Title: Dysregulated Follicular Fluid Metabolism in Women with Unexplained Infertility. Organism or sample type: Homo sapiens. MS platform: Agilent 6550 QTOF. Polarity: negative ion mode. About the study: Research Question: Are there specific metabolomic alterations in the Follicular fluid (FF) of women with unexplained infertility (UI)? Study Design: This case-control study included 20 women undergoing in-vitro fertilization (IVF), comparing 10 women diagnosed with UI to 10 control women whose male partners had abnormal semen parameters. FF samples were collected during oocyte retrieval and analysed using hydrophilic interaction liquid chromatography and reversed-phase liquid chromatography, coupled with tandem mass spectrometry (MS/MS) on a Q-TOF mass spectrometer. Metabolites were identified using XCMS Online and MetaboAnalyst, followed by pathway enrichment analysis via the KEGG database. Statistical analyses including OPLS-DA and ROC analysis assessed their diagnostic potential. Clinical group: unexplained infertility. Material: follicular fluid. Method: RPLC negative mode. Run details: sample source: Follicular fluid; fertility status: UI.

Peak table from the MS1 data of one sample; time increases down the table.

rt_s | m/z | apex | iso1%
1177 | 224.993 | 4.7e2 | -
1177 | 278.935 | 4.4e2 | -
1177 | 298.899 | 3.6e2 | -
1178 | 126.900 | 5.4e2 | -
1178 | 264.986 | 4.6e2 | -
1179 | 170.829 | 1.0e3 | -
1179 | 158.917 | 9.5e2 | -
1179 | 222.838 | 7.4e2 | -
1179 | 176.854 | 3.4e2 | -
1181 | 218.926 | 1.0e3 | -
1181 | 172.948 | 9.8e2 | -
1181 | 170.878 | 6.8e2 | -
1181 | 266.790 | 6.4e2 | -
1181 | 250.898 | 5.1e2 | -
1181 | 300.988 | 3.7e2 | -
1181 | 248.915 | 2.9e2 | -
1182 | 110.905 | 1.0e3 | -
1182 | 232.922 | 8.2e2 | -
1182 | 136.860 | 5.9e2 | -
1182 | 312.905 | 5.0e2 | -
1182 | 142.986 | 4.1e2 | -
1182 | 124.887 | 3.1e2 | -
1183 | 216.916 | 6.4e2 | -
1183 | 178.953 | 6.0e2 | -
1184 | 268.794 | 9.2e2 | -
1184 | 160.912 | 8.8e2 | -
1184 | 142.990 | 3.4e2 | -
1184 | 206.977 | 2.9e2 | -
1185 | 214.849 | 4.3e2 | -
1185 | 206.818 | 3.3e2 | -
1186 | 315.825 | 4.0e2 | -
1186 | 190.885 | 3.8e2 | -
1187 | 332.911 | 8.1e2 | -
1187 | 186.868 | 7.4e2 | -
1187 | 228.956 | 5.6e2 | -
1187 | 276.985 | 4.7e2 | -
1187 | 226.990 | 4.2e2 | -
1187 | 176.991 | 3.4e2 | -
1188 | 126.900 | 5.2e2 | -
1188 | 296.944 | 5.1e2 | -
